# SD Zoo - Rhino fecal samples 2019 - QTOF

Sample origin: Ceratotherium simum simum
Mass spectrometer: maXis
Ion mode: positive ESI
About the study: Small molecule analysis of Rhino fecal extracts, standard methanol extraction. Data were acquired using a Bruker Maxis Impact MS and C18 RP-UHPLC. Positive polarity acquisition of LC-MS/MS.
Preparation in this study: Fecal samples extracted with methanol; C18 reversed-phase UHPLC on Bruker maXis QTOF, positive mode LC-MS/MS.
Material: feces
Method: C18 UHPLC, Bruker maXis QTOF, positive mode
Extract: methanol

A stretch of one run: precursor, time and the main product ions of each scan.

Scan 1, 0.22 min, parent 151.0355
68.983 [100]
86.993 [73]
128.019 [54]
105.004 [53]
110.009 [38]
87.995 [26]
82.015 [22]
123.012 [21]
100.023 [21]
96.988 [20]
118.036 [19]
129.022 [19]
146.029 [17]
88.989 [12]
138.964 [11]
106.004 [9]
69.984 [9]
66.021 [8]
70.980 [8]
107.004 [7]
136.931 [7]
148.961 [6]
112.008 [5]

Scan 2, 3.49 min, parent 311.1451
247.074 [100]
248.079 [19]
219.083 [15]
237.091 [15]
265.086 [12]
211.075 [11]
275.069 [10]
107.050 [9]
277.084 [7]
249.091 [7]
267.101 [6]
173.062 [6]
145.063 [6]
231.084 [6]
221.091 [5]
191.083 [5]
253.084 [4]
293.080 [4]
194.076 [4]
220.082 [4]
119.051 [4]
123.081 [4]
121.028 [4]
238.094 [3]
250.095 [3]
181.084 [3]
309.132 [3]
266.086 [3]

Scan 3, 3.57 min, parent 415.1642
245.070 [100]
263.080 [66]
227.059 [54]
209.048 [11]
189.043 [10]
264.082 [8]
246.073 [8]
171.032 [6]
281.092 [6]
209.080 [5]
179.065 [4]
210.055 [3]
195.096 [3]
191.040 [3]
228.060 [3]
123.040 [3]
207.033 [2]
413.196 [2]
255.120 [2]
181.085 [2]
327.167 [2]
375.093 [2]

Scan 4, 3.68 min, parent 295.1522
267.101 [100]
249.091 [70]
221.096 [52]
225.093 [52]
207.078 [23]
277.086 [23]
208.081 [14]
268.104 [13]
250.094 [12]
197.096 [11]
211.072 [10]
278.088 [9]
193.101 [9]
179.085 [8]
107.049 [8]
173.058 [8]
253.087 [7]
198.099 [7]
210.069 [7]
147.046 [7]
235.074 [6]
119.050 [6]
237.107 [6]
226.089 [5]
196.088 [5]
181.085 [5]
163.076 [5]
224.083 [5]

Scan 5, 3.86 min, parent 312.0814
156.077 [100]
156.011 [34]
108.045 [33]
218.022 [13]
245.103 [12]
154.060 [12]
92.050 [10]
173.060 [10]
155.069 [7]
157.079 [6]
230.079 [5]
157.014 [3]
141.053 [3]
246.105 [3]
127.052 [3]
157.050 [2]
109.049 [2]
126.068 [2]
142.054 [2]
312.079 [1]
139.039 [1]
93.056 [1]
158.006 [1]
236.033 [1]
219.026 [1]
158.078 [1]
174.061 [1]
110.061 [1]

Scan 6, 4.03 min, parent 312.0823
156.077 [100]
156.011 [32]
108.045 [30]
245.103 [11]
218.020 [8]
154.061 [8]
92.050 [7]
157.079 [6]
141.053 [6]
127.050 [5]
173.057 [5]
109.051 [4]
181.085 [4]
157.019 [4]
123.041 [4]
230.080 [3]
121.062 [3]
124.050 [3]
312.082 [3]
121.100 [2]
174.058 [2]
179.066 [2]
137.097 [2]

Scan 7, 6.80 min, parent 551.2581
551.260 [100]
271.115 [13]
237.110 [12]
123.078 [10]
137.059 [10]
523.266 [9]
311.146 [9]
549.358 [8]
269.136 [7]
179.066 [7]
549.303 [7]
255.122 [7]
123.042 [7]
251.087 [7]
321.168 [7]
181.083 [7]
193.082 [7]
279.124 [7]
209.076 [6]
273.118 [6]
235.094 [6]
492.219 [6]
479.258 [6]
195.098 [6]
289.135 [6]

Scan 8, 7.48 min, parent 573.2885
123.043 [100]
329.156 [69]
237.114 [53]
255.123 [46]
193.082 [44]
195.100 [40]
181.085 [40]
311.143 [34]
251.127 [33]
573.294 [32]
121.064 [31]
165.052 [31]
295.151 [30]
269.139 [29]
197.078 [29]
571.286 [28]
211.091 [26]
223.094 [26]
209.076 [25]
325.165 [25]
271.110 [24]
137.056 [24]
179.102 [23]
341.160 [22]
207.100 [21]
253.103 [19]
179.068 [18]
297.136 [18]

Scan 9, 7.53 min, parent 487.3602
487.360 [100]
123.041 [10]
195.097 [3]
209.075 [3]
485.240 [2]
137.057 [2]
197.074 [2]
255.120 [2]
267.122 [2]
95.085 [2]
136.049 [2]
183.064 [2]
211.093 [2]
125.021 [2]
223.091 [2]
297.126 [1]

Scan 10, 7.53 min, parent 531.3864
531.388 [100]
197.078 [12]
123.041 [10]
137.058 [7]
123.081 [7]
211.094 [6]
179.066 [5]
255.122 [5]
325.156 [4]
195.099 [4]
249.149 [3]
181.084 [3]
225.075 [3]
237.111 [3]
209.076 [3]
339.182 [3]
141.091 [3]
153.089 [3]
271.144 [3]
353.190 [3]
183.060 [3]
115.074 [2]
191.066 [2]
253.105 [2]
198.082 [2]
487.348 [2]
193.080 [2]
311.147 [2]

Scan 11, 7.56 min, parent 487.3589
487.359 [100]
209.079 [18]
123.042 [14]
197.076 [6]
181.082 [4]
193.082 [4]
223.092 [4]
177.127 [4]
183.061 [4]
255.118 [4]
281.136 [4]
325.156 [3]
281.104 [3]
256.121 [3]
211.095 [3]
485.239 [3]
225.076 [3]
163.072 [3]
113.058 [3]
97.064 [3]
265.102 [3]

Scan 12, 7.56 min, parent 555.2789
553.286 [100]
552.271 [35]
123.042 [16]
251.126 [12]
181.084 [11]
193.083 [11]
555.286 [10]
295.151 [10]
237.108 [9]
137.060 [9]
283.113 [9]
235.135 [7]
209.077 [7]
179.066 [6]
239.129 [6]
139.073 [6]
293.169 [6]
177.084 [6]
293.139 [6]
536.272 [6]
195.099 [5]
253.103 [5]
109.101 [5]
137.095 [5]
279.128 [5]
267.117 [5]
313.160 [5]
165.090 [5]
